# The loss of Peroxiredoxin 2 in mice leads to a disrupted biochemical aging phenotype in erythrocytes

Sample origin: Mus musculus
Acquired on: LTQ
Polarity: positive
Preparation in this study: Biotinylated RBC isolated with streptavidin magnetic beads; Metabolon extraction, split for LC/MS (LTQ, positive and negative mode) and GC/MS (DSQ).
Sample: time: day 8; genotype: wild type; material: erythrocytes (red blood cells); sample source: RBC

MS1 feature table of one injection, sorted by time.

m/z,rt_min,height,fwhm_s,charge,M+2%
832.9,5.10,1.1e4,2,-,-
532.1,5.10,9.7e3,3,-,-
516.2,5.10,8.5e3,5,-,-
607.3,5.10,6.8e3,3,-,-
558.3,5.11,2.9e4,3,-,-
784.5,5.11,2.5e4,3,-,-
563.4,5.11,2.0e4,3,-,-
520.6,5.11,1.2e4,4,-,-
597.3,5.11,8.1e3,4,-,-
273.2,5.11,4.8e4,4,-,-
309.3,5.11,3.0e4,4,-,-
553.2,5.11,2.9e4,2,1,-
799.5,5.11,2.3e4,5,-,-
619.5,5.11,2.1e4,3,-,-
380.2,5.11,2.0e4,3,-,-
826.9,5.11,1.6e4,5,1,-
798.4,5.11,1.5e4,4,-,-
462.3,5.11,1.4e4,4,-,-
575.3,5.11,1.4e4,3,-,-
782.4,5.11,1.2e4,3,-,-
530.2,5.11,1.1e4,9,-,-
593.3,5.11,1.0e4,2,-,-
582.1,5.11,9.9e3,4,-,-
399.2,5.12,7.0e4,2,-,-
440.3,5.12,5.8e4,2,-,-
459.1,5.12,5.8e4,2,-,-
358.4,5.12,4.8e4,2,-,-
172.3,5.12,4.1e4,48,-,-
458.0,5.12,4.1e4,2,-,-
310.2,5.12,3.8e4,2,-,-
312.2,5.12,3.0e4,11,-,-
836.0,5.12,2.9e4,7,1,-
552.2,5.12,2.7e4,4,-,-
461.2,5.12,2.3e4,4,-,-
650.5,5.12,1.6e4,8,-,-
707.3,5.12,1.6e4,4,-,-
730.4,5.12,1.4e4,3,-,-
797.5,5.12,1.4e4,3,-,-
840.3,5.12,1.4e4,3,-,-
570.3,5.12,1.3e4,5,-,-
311.3,5.13,2.8e4,6,-,-
853.3,5.13,2.4e4,9,-,-
370.3,5.13,1.9e4,7,-,-
468.1,5.13,1.4e4,2,-,-
504.3,5.13,1.3e4,5,-,-
725.7,5.13,1.2e4,2,-,-
704.5,5.13,1.0e4,5,-,-
477.9,5.13,4.9e4,8,-,-
858.9,5.13,4.4e4,4,1,-
834.3,5.13,3.0e4,3,-,-
663.3,5.13,2.8e4,5,-,-
450.2,5.13,2.7e4,5,-,-
658.3,5.13,2.5e4,5,-,-
829.2,5.13,1.9e4,3,-,-
704.2,5.13,1.6e4,4,-,-
470.3,5.13,1.5e4,5,-,-
482.2,5.13,1.3e4,3,-,-
162.1,5.13,8.9e3,7,-,-
602.2,5.13,8.5e3,5,-,-
691.6,5.13,8.4e3,4,-,-
412.0,5.14,5.0e4,5,-,-
227.1,5.14,4.3e4,7,-,-
272.1,5.14,4.3e4,4,-,-
679.6,5.14,3.7e4,2,-,-
654.7,5.14,2.9e4,4,-,-
221.2,5.14,2.9e4,3,-,-
551.1,5.14,2.8e4,3,-,-
505.5,5.14,2.7e4,4,-,-
614.3,5.14,2.4e4,3,-,-
334.1,5.14,2.3e4,5,-,-
656.9,5.14,2.0e4,2,-,-
534.0,5.14,1.8e4,2,-,-
823.5,5.14,1.6e4,4,-,-
706.4,5.14,1.3e4,3,-,-
816.6,5.14,1.3e4,6,-,-
788.5,5.14,1.1e4,2,1,-
549.8,5.14,1.1e4,3,-,-
623.5,5.14,1.1e4,4,-,-
642.0,5.14,1.1e4,3,-,-
685.1,5.15,6.7e4,3,-,-
404.2,5.15,6.4e4,3,-,-
660.6,5.15,4.1e4,3,1,-
510.3,5.15,3.9e4,2,-,-
306.1,5.15,3.8e4,3,-,-
314.3,5.15,3.5e4,2,-,-
305.3,5.15,3.4e4,3,-,-
386.5,5.15,2.0e4,3,-,-
578.4,5.15,1.8e4,3,-,-
364.4,5.15,1.7e4,5,-,-
308.2,5.15,1.7e4,14,-,-
678.1,5.15,1.6e4,5,-,-
481.2,5.15,1.4e4,6,-,-
693.6,5.15,1.4e4,3,-,-
728.3,5.15,1.3e4,2,-,-
522.2,5.15,1.1e4,2,-,-
364.1,5.15,4.4e4,2,-,-
276.2,5.15,4.0e4,3,-,-
328.2,5.15,3.9e4,2,-,-
320.2,5.15,3.5e4,2,-,-
307.1,5.15,3.1e4,16,-,-
414.2,5.15,2.3e4,6,-,-
828.4,5.15,1.8e4,5,-,-
572.0,5.15,1.7e4,3,-,-
529.2,5.15,1.7e4,5,-,-
526.2,5.15,1.5e4,6,-,-
682.5,5.15,1.5e4,3,-,-
499.1,5.15,1.5e4,5,-,-
496.2,5.15,1.5e4,5,-,-
696.4,5.15,1.1e4,2,-,-
752.5,5.15,1.0e4,5,-,-
116.2,5.15,1.0e4,2,-,-
543.3,5.16,6.7e4,3,-,-
329.3,5.16,5.4e4,5,-,-
292.2,5.16,4.3e4,2,-,-
668.9,5.16,3.6e4,2,-,-
537.5,5.16,3.3e4,2,-,-
718.3,5.16,3.3e4,1,1,-
405.3,5.16,3.1e4,2,-,-
694.8,5.16,2.9e4,3,-,-
700.1,5.16,2.9e4,2,-,-
591.4,5.16,2.8e4,1,-,-
586.3,5.16,2.4e4,4,-,-
814.1,5.16,2.4e4,4,-,-
275.2,5.16,2.4e4,3,-,-
333.0,5.16,2.3e4,3,-,-
832.3,5.16,2.1e4,8,-,-
541.3,5.16,1.6e4,4,-,-
548.5,5.16,1.6e4,3,-,-
790.4,5.16,1.5e4,2,-,-
493.9,5.16,9.5e3,5,-,-
244.2,5.17,6.4e4,4,-,-
468.4,5.17,6.0e4,2,-,-
243.2,5.17,4.6e4,3,-,-
259.3,5.17,4.2e4,4,-,-
270.2,5.17,4.2e4,4,-,-
616.3,5.17,3.6e4,2,1,-
536.3,5.17,2.7e4,4,-,-
538.1,5.17,2.3e4,2,-,-
464.2,5.17,2.3e4,4,-,-
540.2,5.17,2.2e4,3,-,-
673.1,5.17,1.9e4,4,-,-
692.3,5.17,1.8e4,2,-,-
479.9,5.17,1.7e4,4,-,-
499.8,5.17,1.4e4,2,-,-
564.4,5.17,1.2e4,7,-,-
651.3,5.17,1.1e4,3,-,-
794.3,5.17,6.1e4,4,1,-
351.2,5.17,4.5e4,2,-,-
785.5,5.17,4.2e4,3,-,-
403.3,5.17,3.6e4,4,-,-
350.3,5.17,3.4e4,2,-,-
621.5,5.17,2.6e4,2,1,-
836.8,5.17,2.4e4,5,-,-
519.4,5.17,1.4e4,4,-,-
146.2,5.17,8.6e3,4,-,-
855.1,5.17,8.3e3,2,-,-
793.3,5.18,6.7e4,14,-,-
765.3,5.18,6.6e4,3,-,-
368.3,5.18,6.2e4,2,-,-
207.2,5.18,5.2e4,2,-,-
317.2,5.18,4.2e4,4,-,-
754.5,5.18,4.2e4,2,1,-
690.4,5.18,2.5e4,3,-,-
796.4,5.18,2.3e4,2,-,-
477.4,5.19,6.1e4,2,-,-
472.1,5.19,5.0e4,3,-,-
778.1,5.19,3.4e4,2,-,-
815.5,5.19,2.1e4,7,-,-
471.1,5.19,1.9e4,7,-,-
582.6,5.19,1.4e4,3,-,-
687.1,5.19,1.3e4,6,-,-
527.3,5.19,9.9e3,9,-,-
464.1,5.19,4.9e4,2,-,-
489.2,5.19,4.1e4,3,-,-
733.3,5.19,3.7e4,3,-,-
711.4,5.19,3.0e4,2,-,-
374.1,5.19,2.5e4,2,-,-
545.4,5.19,2.5e4,2,-,-
163.2,5.19,2.5e4,2,-,-
634.1,5.19,2.0e4,4,-,-
137.2,5.19,1.8e4,1,-,-
906.1,5.19,1.5e4,2,-,-
781.2,5.19,1.5e4,3,-,-
544.2,5.19,1.3e4,4,-,-
629.5,5.19,9.9e3,3,-,-
743.4,5.19,8.9e3,4,-,-
776.3,5.20,5.7e4,1,-,-
466.1,5.20,5.5e4,4,1,-
676.3,5.20,5.2e4,3,-,-
677.3,5.20,3.7e4,2,-,-
665.2,5.20,3.6e4,2,-,-
486.1,5.20,3.4e4,4,-,-
822.8,5.20,3.3e4,3,-,-
460.2,5.20,3.1e4,2,-,-
766.3,5.20,2.9e4,3,-,-
787.4,5.20,2.9e4,3,-,-
741.1,5.20,2.8e4,2,-,-
722.8,5.20,2.7e4,1,-,-
839.3,5.20,2.6e4,4,-,-
664.4,5.20,2.1e4,3,-,-
726.0,5.20,2.1e4,5,-,-
605.5,5.20,2.0e4,3,-,-
773.7,5.20,2.0e4,4,-,-
878.1,5.20,1.2e4,2,-,-
820.6,5.20,1.2e4,4,-,-
759.5,5.20,1.2e4,3,-,-
897.9,5.20,1.1e4,4,-,-
504.7,5.20,1.0e4,3,-,-
341.1,5.20,6.8e4,2,-,-
349.2,5.20,5.7e4,2,-,-
769.4,5.20,4.5e4,2,1,-
458.1,5.20,4.4e4,2,1,-
319.3,5.20,3.8e4,3,-,-
103.2,5.20,3.6e4,22,-,-
340.3,5.20,3.3e4,2,-,-
455.6,5.20,2.4e4,2,-,-
828.3,5.20,2.3e4,4,-,-
824.8,5.20,1.4e4,2,-,-
567.1,5.20,1.2e4,1,-,-
731.0,5.20,9.4e3,3,-,-
457.4,5.21,2.6e4,2,-,-
674.1,5.21,2.1e4,3,-,-
518.1,5.21,1.4e4,2,-,-
352.2,5.21,1.3e4,3,-,-
443.8,5.21,1.0e4,4,-,-
603.9,5.21,8.3e3,3,-,-
259.2,5.22,4.8e4,4,-,-
281.3,5.22,4.3e4,3,-,-
195.1,5.22,3.7e4,6,-,-
236.2,5.22,2.3e4,5,-,-
806.4,5.22,1.8e4,2,-,-
494.3,5.22,1.3e4,5,-,-
790.3,5.23,4.8e4,1,-,-
235.3,5.23,4.4e4,4,-,-
207.1,5.23,2.7e4,6,-,-
371.2,5.23,2.4e4,4,-,-
502.1,5.23,2.0e4,4,-,-
551.9,5.23,1.5e4,3,-,-
804.8,5.23,1.2e4,4,-,-
626.3,5.23,1.2e4,4,-,-
702.2,5.23,8.6e3,3,-,-
550.0,5.23,2.3e4,2,-,-
463.4,5.23,2.2e4,10,-,-
123.1,5.23,1.9e4,6,-,-
553.1,5.23,1.6e4,5,-,-
160.3,5.23,1.6e4,3,-,-
816.5,5.23,1.3e4,2,-,-
573.2,5.23,1.3e4,5,-,-
358.1,5.24,5.9e4,4,-,-
363.2,5.24,5.2e4,2,-,-
662.4,5.24,2.9e4,1,-,-
211.2,5.24,2.5e4,4,-,-
789.4,5.24,2.0e4,6,-,-
473.4,5.24,1.8e4,5,-,-
798.7,5.24,1.8e4,4,-,-
601.4,5.24,1.5e4,8,-,-
563.2,5.24,1.5e4,9,-,-
602.4,5.24,1.4e4,3,-,-
848.2,5.24,1.3e4,3,-,-
219.2,5.24,9.2e3,4,-,-
660.3,5.25,6.5e4,2,-,-
436.3,5.25,4.4e4,2,-,-
242.3,5.25,3.1e4,3,-,-
209.2,5.25,2.7e4,11,-,-
237.2,5.25,2.4e4,2,-,-
783.6,5.25,2.3e4,3,-,-
496.2,5.25,2.0e4,4,-,-
294.1,5.25,1.9e4,2,-,-
497.2,5.25,1.8e4,2,-,-
525.4,5.25,1.6e4,3,-,-
595.2,5.25,1.5e4,5,-,-
700.0,5.25,1.2e4,3,-,-
365.3,5.25,6.7e4,2,-,-
366.3,5.25,6.6e4,4,-,-
450.0,5.25,5.7e4,2,-,-
213.2,5.25,5.4e4,6,-,-
265.2,5.25,4.3e4,2,-,-
343.3,5.25,4.1e4,6,-,-
781.7,5.25,3.0e4,1,-,-
786.5,5.25,2.7e4,5,-,-
686.7,5.25,2.0e4,2,-,-
709.4,5.25,1.8e4,2,-,-
214.2,5.25,1.7e4,4,-,-
758.2,5.25,1.5e4,4,-,-
530.4,5.25,1.5e4,7,-,-
581.5,5.25,1.4e4,4,-,-
640.5,5.25,1.4e4,2,-,-
641.6,5.25,1.3e4,4,-,-
504.4,5.25,1.2e4,4,-,-
509.1,5.25,1.1e4,3,-,-
499.4,5.25,1.1e4,3,-,-
238.1,5.25,8.3e3,4,-,-
839.1,5.26,3.5e4,6,-,-
590.1,5.26,3.2e4,5,-,-
284.2,5.26,3.0e4,13,-,-
449.5,5.26,2.0e4,2,-,-
737.7,5.26,1.7e4,6,-,-
194.3,5.26,1.2e4,3,-,-
559.2,5.26,1.0e4,4,-,-
493.2,5.26,8.8e3,3,-,-
482.0,5.26,7.0e4,5,1,-
440.1,5.26,6.7e4,9,-,-
276.1,5.26,4.9e4,2,-,-
277.2,5.26,4.2e4,4,-,-
438.0,5.26,4.0e4,2,-,-
839.9,5.26,3.6e4,3,-,-
838.5,5.26,3.6e4,4,-,-
805.9,5.26,3.6e4,3,1,-
866.2,5.26,2.2e4,4,-,-
282.2,5.26,2.0e4,18,-,-
250.2,5.26,1.9e4,9,-,-
557.3,5.26,1.7e4,7,-,-
850.5,5.26,1.5e4,2,-,-
771.4,5.26,9.3e3,3,-,-
593.2,5.26,8.7e3,3,-,-
836.0,5.27,6.5e4,3,1,-
167.0,5.27,5.3e4,24,-,-
647.6,5.27,2.2e4,3,-,-
616.3,5.27,1.9e4,3,-,-
657.1,5.27,1.6e4,4,-,-
490.2,5.27,1.6e4,12,-,-
575.3,5.27,1.5e4,4,-,-
818.4,5.27,1.5e4,6,-,-
344.3,5.28,6.6e4,2,-,-
751.4,5.28,6.5e4,7,-,-
855.9,5.28,6.3e4,3,-,-
321.5,5.28,6.2e4,2,-,-
757.0,5.28,4.5e4,3,-,-
165.0,5.28,4.2e4,21,-,-
404.4,5.28,3.7e4,4,-,-
408.3,5.28,3.6e4,9,-,-
762.2,5.28,2.9e4,4,-,-
674.4,5.28,2.9e4,2,-,-
677.4,5.28,2.1e4,3,-,-
707.8,5.28,1.9e4,4,-,-
406.2,5.28,1.9e4,5,-,-
543.1,5.28,1.7e4,3,-,-
227.2,5.29,6.0e4,6,-,-
856.9,5.29,5.6e4,6,-,-
832.3,5.29,2.9e4,8,-,-
758.8,5.29,2.3e4,2,-,-
492.3,5.29,2.2e4,2,-,-
509.9,5.29,2.1e4,3,-,-
741.8,5.29,2.0e4,2,-,-
552.1,5.29,2.0e4,3,-,-
695.0,5.29,1.7e4,4,-,-
689.1,5.29,1.4e4,4,-,-
719.7,5.29,5.3e4,4,-,-
451.1,5.29,3.8e4,10,-,-
334.2,5.29,3.5e4,4,-,-
867.8,5.29,2.2e4,2,1,-
596.3,5.29,2.1e4,5,-,-
518.3,5.29,1.8e4,9,-,-
592.4,5.29,1.6e4,4,-,-
670.3,5.29,1.5e4,8,-,-
487.1,5.29,1.3e4,4,-,-
886.2,5.29,1.0e4,5,-,-
714.0,5.30,5.7e4,2,-,-
296.1,5.30,5.2e4,3,-,-
295.3,5.30,5.1e4,3,-,-
617.6,5.30,3.1e4,4,-,-
809.5,5.30,3.0e4,5,-,-
294.4,5.30,2.9e4,4,-,-
579.0,5.30,2.9e4,3,-,-
785.4,5.30,2.8e4,4,-,-
833.3,5.30,2.6e4,9,-,-
874.4,5.30,2.5e4,4,1,-
578.2,5.30,2.5e4,4,-,-
351.6,5.30,2.5e4,3,-,-
517.3,5.30,2.3e4,2,-,-
799.2,5.30,2.2e4,2,-,-
572.3,5.30,2.2e4,7,-,-
777.4,5.30,1.7e4,4,-,-
726.7,5.30,1.5e4,3,-,-
819.1,5.30,1.4e4,2,-,-
723.0,5.30,6.7e4,2,1,-
828.8,5.30,5.8e4,4,1,-
830.8,5.30,5.0e4,5,-,-
481.4,5.30,3.2e4,8,-,-
698.5,5.30,3.2e4,3,1,-
519.5,5.30,2.5e4,6,-,-
826.5,5.30,2.3e4,6,-,-
880.3,5.30,1.9e4,4,-,-
903.4,5.30,1.9e4,3,-,-
875.3,5.30,1.6e4,4,-,-
742.7,5.30,1.5e4,3,-,-
256.3,5.31,6.7e4,2,-,-
476.1,5.31,4.5e4,3,-,-
696.4,5.31,4.3e4,1,-,-
388.2,5.31,4.2e4,6,-,-
438.5,5.31,3.5e4,8,-,-
688.0,5.31,3.4e4,2,-,-
722.6,5.31,3.3e4,3,1,-
294.2,5.31,2.9e4,16,-,-
444.4,5.31,2.7e4,2,-,-
825.7,5.31,2.6e4,4,-,-
540.2,5.31,2.3e4,4,-,-
684.0,5.31,2.2e4,4,-,-
733.5,5.31,2.2e4,2,-,-
732.4,5.31,2.2e4,4,-,-
